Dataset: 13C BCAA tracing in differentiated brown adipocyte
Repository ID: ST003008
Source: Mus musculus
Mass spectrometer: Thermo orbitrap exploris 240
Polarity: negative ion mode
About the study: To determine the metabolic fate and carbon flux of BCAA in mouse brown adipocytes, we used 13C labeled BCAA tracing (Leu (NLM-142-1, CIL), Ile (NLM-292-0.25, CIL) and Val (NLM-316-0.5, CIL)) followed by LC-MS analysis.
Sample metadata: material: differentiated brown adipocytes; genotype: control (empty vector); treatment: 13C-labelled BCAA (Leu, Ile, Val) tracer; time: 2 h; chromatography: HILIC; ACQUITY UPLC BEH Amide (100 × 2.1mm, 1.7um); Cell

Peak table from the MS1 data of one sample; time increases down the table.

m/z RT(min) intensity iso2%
219.045 5.57 1.6e5 -
309.108 5.57 1.2e5 -
179.038 5.57 1.2e5 -
543.002 5.57 1.1e5 -
428.993 5.57 8.7e4 -
413.979 5.57 7.8e4 -
297.973 5.57 7.5e4 -
193.035 5.59 2.3e5 -
771.065 5.59 1.9e5 -
531.165 5.59 1.9e5 -
396.018 5.59 1.2e5 -
124.002 5.59 1.2e5 -
203.086 5.59 9.0e4 -
124.003 5.59 8.9e4 -
874.096 5.60 1.0e6 -
125.007 5.60 6.9e5 -
306.086 5.60 5.4e5 -
122.976 5.60 4.9e5 -
876.092 5.60 2.7e5 -
137.987 5.60 2.2e5 -
374.036 5.60 1.6e5 -
79.957 5.61 9.7e5 -
521.033 5.61 5.5e5 -
125.005 5.61 3.0e5 -
293.049 5.61 3.0e5 -
286.060 5.61 2.8e5 -
646.049 5.61 2.6e5 -
278.981 5.61 2.3e5 -
250.021 5.61 2.1e5 -
305.070 5.61 1.3e5 -
220.029 5.61 8.0e4 -
286.978 5.63 5.3e5 -
411.983 5.63 3.5e5 -
202.072 5.63 2.6e5 -
396.006 5.63 2.3e5 -
191.020 5.63 2.0e5 -
492.120 5.63 1.5e5 -
255.072 5.63 1.1e5 -
185.022 5.63 9.9e4 -
433.974 5.63 8.2e4 -
